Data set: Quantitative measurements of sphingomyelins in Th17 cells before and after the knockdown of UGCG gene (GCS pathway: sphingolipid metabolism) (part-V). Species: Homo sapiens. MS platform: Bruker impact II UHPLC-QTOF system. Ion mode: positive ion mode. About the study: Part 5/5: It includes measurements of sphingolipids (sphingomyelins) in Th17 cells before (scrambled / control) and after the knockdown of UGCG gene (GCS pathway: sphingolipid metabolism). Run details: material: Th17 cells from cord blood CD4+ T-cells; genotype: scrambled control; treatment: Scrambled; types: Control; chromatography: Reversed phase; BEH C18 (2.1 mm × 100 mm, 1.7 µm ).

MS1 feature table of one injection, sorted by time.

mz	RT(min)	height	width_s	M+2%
778.568	6.63	1.1e3	5	-
476.303	6.63	1.0e3	26	-
840.568	6.63	1.0e3	25	-
470.417	6.63	8.5e2	112	-
876.545	6.63	8.2e2	6	-
852.580	6.64	1.6e3	4	-
683.497	6.64	8.4e2	4	-
275.255	6.64	8.2e2	29	-
966.307	6.65	2.6e3	4	74
798.631	6.65	1.8e3	10	-
673.472	6.65	1.2e3	11	-
833.609	6.65	1.1e3	9	-
769.534	6.65	8.5e2	4	-
226.103	6.65	7.8e2	24	-
674.486	6.65	7.7e2	7	-
792.547	6.66	1.9e3	4	-
711.526	6.66	1.1e3	6	-
705.502	6.67	1.9e3	26	-
600.550	6.67	1.5e3	6	-
659.479	6.67	1.2e3	16	-
817.636	6.67	1.1e3	9	-
371.313	6.67	8.6e2	17	-
363.072	6.67	8.1e2	7	-
789.464	6.67	8.0e2	6	-
840.641	6.68	4.6e3	7	20
590.546	6.68	2.9e3	4	-
610.420	6.68	2.3e3	4	48
836.606	6.68	1.9e3	7	-
822.597	6.68	9.7e2	4	-
707.499	6.68	8.6e2	3	-
834.611	6.68	8.2e2	10	-
786.301	6.68	3.8e3	4	60
878.578	6.68	3.7e3	5	-
574.536	6.68	3.1e3	5	56
814.553	6.68	2.0e3	30	-
558.484	6.68	1.6e3	5	-
962.538	6.68	1.4e3	5	-
651.444	6.68	9.9e2	7	-
908.705	6.68	9.1e2	6	-
725.550	6.68	9.0e2	47	-
804.601	6.68	7.9e2	8	-
946.564	6.69	3.3e3	6	-
666.501	6.69	1.9e3	36	-
603.379	6.69	1.5e3	5	61
726.531	6.69	1.2e3	9	-
918.517	6.69	8.1e2	2	-
790.548	6.69	7.8e2	6	-
671.459	6.70	3.7e3	4	-
655.487	6.70	2.4e3	4	-
473.395	6.70	1.6e3	4	-
545.451	6.70	1.2e3	4	-
837.608	6.70	1.1e3	9	-
684.571	6.70	8.9e2	14	-
678.538	6.71	5.5e3	4	14
852.564	6.71	3.3e3	3	-
824.516	6.71	3.2e3	4	53
920.548	6.71	2.2e3	5	-
866.656	6.71	1.5e3	8	-
894.552	6.71	1.2e3	5	-
868.540	6.71	1.0e3	3	-
700.517	6.71	9.4e2	4	-
748.537	6.71	8.5e2	4	-
639.470	6.72	2.6e3	5	-
936.524	6.72	1.5e3	4	-
577.475	6.72	9.8e2	10	-
585.424	6.72	9.6e2	2	-
495.232	6.72	8.5e2	39	-
537.483	6.72	7.7e2	7	-
776.554	6.73	1.6e3	4	-
623.496	6.73	1.6e3	9	-
739.521	6.73	8.9e2	8	-
728.597	6.73	8.8e2	22	-
698.587	6.73	8.3e2	5	-
303.286	6.73	8.1e2	4	-
955.727	6.73	2.6e3	4	-
833.644	6.73	2.4e3	5	-
939.753	6.73	1.8e3	4	-
867.660	6.73	8.6e2	9	-
666.428	6.73	7.8e2	8	-
807.628	6.73	7.6e2	5	-
849.617	6.74	8.5e2	9	-
913.739	6.74	8.0e2	4	-
881.751	6.74	7.5e2	3	-
929.712	6.75	1.3e3	4	-
633.577	6.76	2.2e3	7	-
837.678	6.76	1.8e3	6	-
706.508	6.76	1.4e3	10	-
689.525	6.76	1.1e3	37	-
637.464	6.76	1.0e3	36	-
283.173	6.76	7.8e2	4	-
239.886	6.77	9.0e2	28	-
936.178	6.77	8.0e2	4	-
521.325	6.77	7.7e2	14	-
814.278	6.77	7.6e2	2	-
548.535	6.78	2.6e3	4	-
529.457	6.78	2.4e3	8	-
310.232	6.78	2.2e3	113	-
799.243	6.78	1.7e3	4	50
567.412	6.78	1.7e3	5	-
588.529	6.78	1.5e3	4	-
604.501	6.78	1.3e3	4	-
635.455	6.78	1.2e3	11	-
566.546	6.78	9.4e2	3	-
619.465	6.78	9.2e2	8	-
270.312	6.78	7.9e2	25	-
759.381	6.78	7.7e2	2	-
747.629	6.79	1.0e3	7	-
822.136	6.79	9.1e2	2	-
431.237	6.79	9.0e2	34	-
786.247	6.79	8.5e2	3	-
738.542	6.79	7.8e2	10	-
520.329	6.79	7.7e2	33	-
593.446	6.79	1.6e3	7	-
742.276	6.79	1.5e3	4	68
667.506	6.79	9.3e2	21	-
659.591	6.79	9.3e2	6	-
492.398	6.79	9.0e2	41	-
484.380	6.79	8.6e2	17	-
692.513	6.79	8.1e2	6	-
609.588	6.80	5.9e3	4	-
605.428	6.80	1.9e3	4	-
733.534	6.80	1.8e3	33	-
714.582	6.80	1.6e3	6	-
806.501	6.80	1.5e3	5	-
717.556	6.80	1.3e3	10	-
371.313	6.80	1.2e3	8	-
846.441	6.80	1.2e3	4	-
690.619	6.80	1.2e3	5	-
858.514	6.80	9.1e2	4	-
797.586	6.80	8.5e2	4	-
738.537	6.80	8.0e2	7	-
631.569	6.81	6.1e3	4	-
790.528	6.81	5.5e3	4	13
776.611	6.81	4.7e3	10	19
647.544	6.81	4.4e3	4	21
784.520	6.81	3.2e3	4	26
867.498	6.81	1.4e3	4	61
428.237	6.81	8.8e2	34	-
408.364	6.81	8.6e2	20	-
848.441	6.81	8.4e2	2	-
532.380	6.81	8.4e2	31	-
830.467	6.81	8.2e2	4	-
889.480	6.81	8.0e2	3	-
307.031	6.82	2.2e3	22	-
808.485	6.82	1.9e3	5	66
716.549	6.82	1.5e3	11	-
776.571	6.82	1.2e3	5	-
811.583	6.82	1.1e3	3	-
818.184	6.82	9.6e2	9	-
683.451	6.82	9.1e2	5	-
760.458	6.82	8.0e2	13	-
447.343	6.82	7.6e2	18	-
742.530	6.83	2.7e3	4	-
655.501	6.83	1.2e3	41	-
782.613	6.83	1.2e3	5	-
712.601	6.83	1.1e3	20	-
371.236	6.83	9.1e2	26	-
579.527	6.83	8.7e2	11	-
551.383	6.83	8.1e2	12	-
690.537	6.84	8.8e2	4	-
667.520	6.84	2.0e3	4	-
577.454	6.84	1.7e3	6	-
715.585	6.84	8.2e2	8	-
556.525	6.84	8.2e2	4	-
439.378	6.84	7.9e2	11	-
914.166	6.84	7.6e2	6	-
593.430	6.85	4.5e3	6	22
683.495	6.85	4.2e3	4	17
802.626	6.85	2.4e3	7	-
662.566	6.85	2.2e3	4	-
794.560	6.85	1.2e3	9	-
457.267	6.85	8.7e2	10	-
695.495	6.85	7.8e2	3	-
679.518	6.85	7.6e2	4	-
746.639	6.85	7.6e2	3	-
530.509	6.86	1.6e3	4	-
494.452	6.86	1.1e3	3	-
513.483	6.86	1.0e3	4	-
738.619	6.86	1.0e3	4	-
551.438	6.86	1.0e3	5	-
535.465	6.86	9.7e2	5	-
707.464	6.86	8.5e2	3	-
892.153	6.86	8.2e2	5	-
288.216	6.86	8.1e2	8	-
824.609	6.87	8.3e2	4	-
581.243	6.89	6.0e3	4	89
562.248	6.89	2.2e3	4	87
756.630	6.89	1.7e3	5	-
585.241	6.89	1.6e3	4	-
519.292	6.89	1.6e3	3	-
517.292	6.89	1.5e3	4	-
306.225	6.89	8.7e2	38	-
814.681	6.89	1.5e3	6	-
636.635	6.89	1.0e3	5	-
788.665	6.89	1.0e3	8	-
308.049	6.89	9.2e2	32	-
220.891	6.90	8.5e2	29	-
742.613	6.91	1.0e3	9	-
706.504	6.91	9.5e2	3	-
362.923	6.91	8.3e2	17	-
